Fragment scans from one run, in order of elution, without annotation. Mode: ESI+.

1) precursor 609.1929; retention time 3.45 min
large, > 20 % at m/z 85.0299, 299.0547, 303.0497, 315.0555, 331.0813, 332.0851, 333.0878, 339.0867, 367.0813, 395.0764, 396.0879, 413.0865, 427.1102, 431.0987.
small, ≤ 20 % at m/z 287.0579, 316.0602, 329.0666, 414.0985.

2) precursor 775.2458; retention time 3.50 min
large, > 20 % at m/z 301.0704, 302.0735.
small, ≤ 20 % at m/z 79.0559, 93.0712, 97.0299, 121.1027, 149.0977, 286.0526, 301.0385, 313.0759, 409.1024, 477.1034, 478.1128, 728.1422.

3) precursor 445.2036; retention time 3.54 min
large, > 20 % at m/z 379.0806, 401.2142, 445.2036.
small, ≤ 20 % at m/z 99.0454, 123.1184, 127.0406, 133.0649, 197.1545, 227.0563, 299.0587, 313.0764, 337.0775, 339.0556, 351.0918, 353.0721, 359.2110, 397.0995, 402.2231.

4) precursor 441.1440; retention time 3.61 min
large, > 20 % at m/z 81.0713, 98.9769, 116.9863, 117.0912, 131.0016, 158.9965, 173.0122, 177.0069, 191.0224, 219.0177, 237.0280, 355.1426, 373.1531, 397.1524.
small, ≤ 20 % at m/z 149.0123, 175.1331, 356.1474, 374.1562.

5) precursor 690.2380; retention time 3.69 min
large, > 20 % at m/z 142.1246, 200.1284, 299.0552, 329.0663, 413.0873, 482.1471.
small, ≤ 20 % at m/z 86.0978, 154.1230, 188.1310, 201.1344, 300.0642, 313.0387, 315.0558, 327.0507, 331.0865, 395.0769, 414.0976, 428.1340.

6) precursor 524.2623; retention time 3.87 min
large, > 20 % at m/z 137.0615, 231.1746, 277.1796, 295.1904, 351.2164, 383.2426.
small, ≤ 20 % at m/z 81.0710, 111.0455, 137.1336, 138.0648, 203.1824, 249.1895, 278.1879, 296.1979, 315.0558, 320.2267, 352.2196, 384.2448.

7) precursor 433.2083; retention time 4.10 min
large, > 20 % at m/z 155.0703, 173.0812, 433.2068.
small, ≤ 20 % at m/z 81.0714, 83.0505, 95.0869, 99.0454, 101.0609, 111.0457, 113.0611, 123.1177, 127.0771, 129.0564, 156.0760, 217.1067, 345.1607, 365.1741, 389.1873.

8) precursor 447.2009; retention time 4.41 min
large, > 20 % at m/z 133.0649.
small, ≤ 20 % at m/z 79.0555, 81.0349, 83.0505, 85.0300, 105.0714, 107.0871, 111.0457, 119.0872, 120.0906, 123.0807, 129.0548, 134.0683, 135.0823, 147.0670, 149.0614, 151.0755, 279.1227.

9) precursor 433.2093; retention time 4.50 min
large, > 20 % at m/z 155.0703, 173.0809, 433.2059.
small, ≤ 20 % at m/z 83.0505, 101.0609, 105.0710, 111.0457, 113.0610, 123.1179, 127.0770, 129.0564, 156.0739, 217.0869, 217.1102, 218.0905, 259.0953, 389.1808, 403.1090.

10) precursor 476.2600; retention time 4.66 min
large, > 20 % at m/z 133.0649, 297.1328.
small, ≤ 20 % at m/z 81.0348, 83.0505, 85.0294, 105.0713, 107.0865, 111.0458, 125.0974, 129.0564, 134.0683, 147.0667, 151.0772, 279.1277, 280.1302, 298.1370.

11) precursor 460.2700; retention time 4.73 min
large, > 20 % at m/z 119.0858, 230.2479, 231.2511.
small, ≤ 20 % at m/z 81.0711, 83.0867, 99.0452, 107.0869, 120.0904, 129.0558, 133.0650, 135.0806, 199.0756, 230.2267, 231.2305, 232.2571, 281.1421, 299.1660, 391.1515.

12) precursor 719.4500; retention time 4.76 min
large, > 20 % at m/z 719.4493.
small, ≤ 20 % at m/z 95.0066, 95.0866, 163.9205, 184.0749, 247.1340, 248.1405, 257.1526, 310.2314, 388.9467, 397.2421, 463.2889, 486.3417, 493.3042, 549.4971.

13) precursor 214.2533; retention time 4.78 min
large, > 20 % at m/z 147.0386, 214.2530.
small, ≤ 20 % at m/z 81.0713, 83.0869, 85.0661, 86.0611, 95.0862, 100.1135, 109.1029, 129.0293, 138.0332, 149.0366, 150.0430, 155.0722, 156.0441, 159.0482, 170.0570, 197.1920.

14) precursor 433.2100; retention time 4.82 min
large, > 20 % at m/z 155.0703, 433.2070.
small, ≤ 20 % at m/z 83.0506, 109.0661, 111.0444, 119.0872, 121.1024, 123.1181, 127.0768, 129.0561, 133.0650, 134.0700, 135.0822, 156.0736, 173.0809, 217.0870, 217.1102, 389.1819.

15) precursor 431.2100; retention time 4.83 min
large, > 20 % at m/z 119.0858, 133.0649, 155.0703.
small, ≤ 20 % at m/z 83.0498, 105.0703, 107.0858, 111.0444, 120.0906, 123.0805, 129.0548, 134.0682, 135.0804, 147.0670, 151.0755, 173.0812, 217.1068, 279.1227, 389.1884.

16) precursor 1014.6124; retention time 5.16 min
large, > 20 % at m/z 311.2578, 312.2612.
small, ≤ 20 % at m/z 81.0704, 83.0869, 95.0859, 97.1016, 107.0870, 109.1014, 121.1013, 135.1169, 149.1344, 163.1502, 243.2106, 261.2211, 262.2291, 335.2577, 353.2687, 447.2508.

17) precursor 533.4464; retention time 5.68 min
large, > 20 % at m/z 89.0061, 115.0215, 143.0162.
small, ≤ 20 % at m/z 81.0704, 85.1018, 89.0603, 90.0098, 91.0020, 95.0860, 116.0253, 117.0173, 144.0196, 145.0118, 161.0268, 329.2144, 330.2175, 331.2132, 447.3474.

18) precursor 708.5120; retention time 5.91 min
large, > 20 % at m/z 383.1404, 439.2030, 495.2657, 496.2690, 551.3282, 552.3315, 607.3909, 608.3941, 663.4531, 664.4567.
small, ≤ 20 % at m/z 327.0776, 384.1439, 440.2063, 441.2097, 497.2718, 553.3347, 609.3979, 665.4595.

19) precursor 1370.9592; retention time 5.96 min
large, > 20 % at m/z 439.2032, 495.2658, 496.2692, 551.3284, 607.3910, 608.3941, 663.4534, 664.4567.
small, ≤ 20 % at m/z 327.0775, 383.1406, 384.1440, 440.2065, 497.2715, 552.3319, 609.3978, 665.4604, 708.5114, 709.5145.

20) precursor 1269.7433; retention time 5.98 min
large, > 20 % at m/z 547.2705, 607.2916, 608.2949.
small, ≤ 20 % at m/z 460.2335, 461.2322, 548.2745, 607.1558, 607.1965, 609.2947.

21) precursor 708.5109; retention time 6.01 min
large, > 20 % at m/z 383.1404, 439.2031, 440.2064, 495.2656, 496.2691, 551.3283, 552.3315, 607.3909, 608.3942, 663.4532, 664.4568.
small, ≤ 20 % at m/z 327.0777, 384.1443, 441.2077, 497.2719, 553.3341, 609.3976, 665.4590.

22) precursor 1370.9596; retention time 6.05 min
large, > 20 % at m/z 439.2031, 495.2656, 496.2693, 551.3282, 607.3909, 608.3938, 663.4531, 664.4570.
small, ≤ 20 % at m/z 327.0767, 383.1403, 384.1437, 440.2068, 497.2733, 552.3323, 609.3964, 665.4598, 708.5091, 709.5150.

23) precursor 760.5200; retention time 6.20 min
large, > 20 % at m/z 184.0733.
small, ≤ 20 % at m/z 79.0549, 81.0705, 83.0861, 86.0970, 93.0704, 95.0860, 97.1026, 107.0859, 109.1027, 121.1014, 125.0000, 135.1169, 185.0769, 186.0778, 571.4720, 572.4749, 573.4847.

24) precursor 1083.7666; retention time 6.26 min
large, > 20 % at m/z 1083.7712.
small, ≤ 20 % at m/z 83.0494, 269.8601, 544.4454, 587.2265, 610.9688, 713.6697.

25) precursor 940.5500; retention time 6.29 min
large, > 20 % at m/z 556.1965, 557.1973, 558.1952, 629.2250, 630.2283, 631.2255, 661.2633, 662.2645.
small, ≤ 20 % at m/z 165.1154, 167.1313, 281.7292, 434.5096, 497.1890, 498.1944, 569.2120, 571.2054, 598.2051, 663.2564.

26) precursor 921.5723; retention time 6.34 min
large, > 20 % at m/z 497.2544, 498.2584, 570.2844, 581.2386, 582.2443, 583.2520, 599.2665, 642.2700, 643.2754, 921.5750.
small, ≤ 20 % at m/z 450.2041, 522.2253, 549.2138, 550.2189, 554.2508, 555.2621, 600.2692, 625.2659.

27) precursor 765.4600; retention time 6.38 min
large, > 20 % at m/z 195.0029.
small, ≤ 20 % at m/z 79.0556, 81.0713, 83.0861, 93.0704, 95.0860, 107.0860, 109.1015, 119.0857, 121.1014, 176.9952, 196.0068, 335.2575, 489.2824, 575.5025, 576.5084, 593.4532, 594.4557.

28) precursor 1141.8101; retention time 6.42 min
large, > 20 % at m/z 1141.8156.
small, ≤ 20 % at m/z 91.9445, 117.0374, 173.1344, 263.0591, 302.0132, 308.9355, 411.7247.

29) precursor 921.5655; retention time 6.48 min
large, > 20 % at m/z 497.2562, 549.2131, 581.2388, 582.2437, 583.2516, 625.2766, 642.2786, 643.2930, 921.5754.
small, ≤ 20 % at m/z 409.2077, 450.2069, 498.2661, 522.2323, 550.2270, 554.2626, 555.2680, 599.2682, 903.5818.

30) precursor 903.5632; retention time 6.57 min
large, > 20 % at m/z 549.2136, 581.2394, 582.2444, 583.2504.
small, ≤ 20 % at m/z 409.2101, 450.2034, 521.2194, 522.2249, 523.2327, 550.2192, 554.2507, 593.2400, 625.2648, 626.2645, 860.5405, 861.5488, 871.5310, 903.5590.

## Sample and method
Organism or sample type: Zea mays
Mass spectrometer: Q-Exactive
Study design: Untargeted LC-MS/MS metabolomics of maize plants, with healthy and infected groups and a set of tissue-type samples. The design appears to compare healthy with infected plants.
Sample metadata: health: infected; method: Q-Exactive LC-MS/MS
Data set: 3D-Maize I
Repository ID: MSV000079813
